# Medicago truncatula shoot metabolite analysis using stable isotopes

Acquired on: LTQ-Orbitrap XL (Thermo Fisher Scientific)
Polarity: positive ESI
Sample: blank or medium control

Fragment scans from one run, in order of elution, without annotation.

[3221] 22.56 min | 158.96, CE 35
90.92   182;
96.89   1000;
107.01   82;
108.02   26;
112.88   65;
114.13   46;
114.98   187;
116.92   100;
117.87   131;
128.90   106;
131.08   74;
137.98   49;
138.58   41;
146.82   35

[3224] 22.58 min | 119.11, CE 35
59.94   203;
69.01   702;
73.02   34;
90.93   377;
96.65   67;
98.39   1000;
99.20   97;
101.12   59;
104.02   57;
107.20   680;
110.01   490;
113.41   46;
115.03   58;
118.87   260

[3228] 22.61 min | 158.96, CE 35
91.00   146;
96.90   1000;
107.01   41;
107.97   31;
112.96   64;
114.18   35;
114.94   180;
116.94   115;
117.99   125;
129.05   88;
131.08   43;
138.26   40;
146.78   45;
147.46   36

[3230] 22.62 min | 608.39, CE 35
503.33   25;
547.28   47;
562.01   33;
572.75   25;
589.98   25;
591.33   1000

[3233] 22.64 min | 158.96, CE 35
91.04   121;
96.92   1000;
106.97   53;
107.92   22;
112.91   43;
114.15   27;
114.94   182;
116.93   84;
117.89   130;
128.99   82;
131.09   35;
138.15   79;
141.06   22;
147.07   42

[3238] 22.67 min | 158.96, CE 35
90.98   62;
96.88   402;
106.95   533;
113.99   31;
114.91   78;
116.10   47;
116.95   1000;
117.98   65;
129.02   33;
137.44   86;
138.29   44;
141.07   34;
146.42   55;
147.50   41

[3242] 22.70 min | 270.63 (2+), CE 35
196.24   288;
214.23   157;
225.21   196;
227.24   251;
228.23   316;
229.15   200;
230.11   172;
241.20   427;
242.22   389;
252.18   531;
253.08   1000;
254.22   255;
255.21   718;
270.24   740

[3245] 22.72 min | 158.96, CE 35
90.89   191;
96.94   1000;
106.94   48;
112.88   47;
114.98   202;
116.92   103;
117.91   166;
128.95   88;
131.03   43;
138.24   87;
141.19   27;
146.74   31;
147.51   29;
156.11   28

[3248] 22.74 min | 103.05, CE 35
60.03   804;
81.83   1000;
90.78   605;
91.56   30;
99.81   35

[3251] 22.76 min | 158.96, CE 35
91.03   213;
97.02   1000;
106.98   62;
113.00   73;
114.10   42;
114.95   212;
116.95   86;
117.92   126;
128.98   100;
131.05   63;
138.18   74;
141.01   34;
146.77   44;
147.44   33

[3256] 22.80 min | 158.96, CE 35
90.95   71;
97.02   328;
107.01   551;
115.06   77;
116.09   49;
116.94   1000;
117.98   63;
128.97   27;
137.42   48;
138.31   44;
140.24   37;
141.09   33;
146.43   68;
147.52   30

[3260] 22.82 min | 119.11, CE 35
59.97   146;
68.99   601;
73.10   45;
75.04   34;
87.03   60;
88.09   85;
91.14   448;
96.51   51;
98.32   1000;
101.08   77;
107.20   873;
108.11   75;
109.94   990;
118.94   339

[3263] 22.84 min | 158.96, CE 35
90.99   174;
96.99   1000;
100.84   23;
106.94   60;
112.95   79;
114.06   28;
115.02   234;
117.01   94;
117.93   148;
128.97   99;
131.07   45;
138.34   88;
141.13   29;
147.10   76

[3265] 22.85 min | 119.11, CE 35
60.04   193;
68.97   1000;
73.10   64;
83.04   57;
88.06   52;
90.96   433;
95.85   62;
98.26   985;
99.12   121;
106.19   37;
107.26   942;
108.04   56;
110.02   934;
118.93   512

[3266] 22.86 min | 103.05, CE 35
59.99   666;
81.82   1000;
82.53   27;
90.71   571

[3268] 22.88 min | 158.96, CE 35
90.96   88;
96.89   326;
106.92   514;
114.02   25;
114.91   70;
116.20   51;
116.93   1000;
117.91   50;
128.92   31;
137.29   51;
138.39   39;
141.07   33;
146.32   67;
147.27   47

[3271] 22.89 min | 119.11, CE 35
60.02   151;
69.00   566;
75.00   36;
87.35   35;
90.92   260;
98.45   1000;
101.08   88;
107.21   572;
108.05   43;
109.92   403;
113.67   59;
116.19   45;
116.83   33;
118.84   452

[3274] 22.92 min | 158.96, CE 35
91.01   60;
96.94   311;
107.06   503;
113.04   28;
114.10   34;
114.92   72;
116.28   70;
116.91   1000;
117.95   53;
128.85   42;
137.55   67;
138.78   28;
140.98   34;
146.52   72

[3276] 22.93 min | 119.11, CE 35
59.95   158;
68.98   632;
75.11   55;
87.03   57;
91.02   391;
97.34   99;
98.35   897;
99.04   206;
100.92   55;
104.65   79;
107.20   1000;
109.96   895;
116.22   111;
118.95   598

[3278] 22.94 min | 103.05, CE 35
59.93   607;
81.80   1000;
90.73   660

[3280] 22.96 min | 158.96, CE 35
90.95   67;
96.97   340;
106.95   495;
114.14   33;
115.07   64;
116.91   1000;
117.88   53;
129.00   33;
137.59   70;
138.71   30;
140.03   29;
141.04   33;
146.32   67;
147.33   33

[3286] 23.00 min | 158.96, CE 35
90.93   62;
96.97   400;
97.91   23;
106.96   522;
114.91   70;
116.04   34;
116.96   1000;
118.01   45;
128.98   46;
131.09   26;
137.49   62;
138.32   31;
141.10   27;
146.48   51

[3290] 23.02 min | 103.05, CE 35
59.88   793;
81.80   1000;
90.72   645;
99.70   25

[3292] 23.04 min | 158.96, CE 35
90.98   64;
96.94   317;
106.92   483;
114.01   32;
114.97   57;
116.97   1000;
117.89   44;
129.00   30;
137.66   47;
138.63   25;
141.12   31;
146.42   77;
147.58   26

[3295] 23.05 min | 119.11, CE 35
60.00   269;
68.96   742;
87.96   86;
91.02   339;
96.11   83;
98.30   1000;
99.09   93;
100.33   85;
106.76   184;
107.41   598;
108.03   64;
109.93   895;
113.94   80;
118.87   387

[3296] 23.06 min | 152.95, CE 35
93.09   133;
95.06   411;
96.99   115;
107.02   129;
108.95   244;
111.03   402;
112.00   911;
124.97   445;
126.00   153;
129.95   151;
132.57   188;
135.10   1000;
141.43   96;
153.21   98

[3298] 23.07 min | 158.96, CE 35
90.97   68;
96.95   330;
106.95   497;
114.11   35;
114.94   65;
116.05   35;
116.95   1000;
117.99   48;
129.00   31;
137.60   56;
138.59   29;
141.07   39;
146.27   48;
147.25   37

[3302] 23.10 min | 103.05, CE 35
60.00   747;
81.86   1000;
82.50   22;
90.75   672

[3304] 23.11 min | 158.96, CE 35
90.91   73;
97.04   338;
106.94   508;
114.12   31;
114.98   61;
116.19   66;
116.93   1000;
118.00   49;
128.93   27;
137.40   44;
138.34   36;
141.08   39;
146.31   61;
155.36   24

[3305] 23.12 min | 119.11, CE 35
60.06   204;
62.92   38;
69.06   574;
77.10   40;
90.84   256;
98.41   1000;
99.09   194;
105.17   68;
107.44   686;
109.92   883;
110.68   101;
115.96   49;
116.73   52;
118.90   269
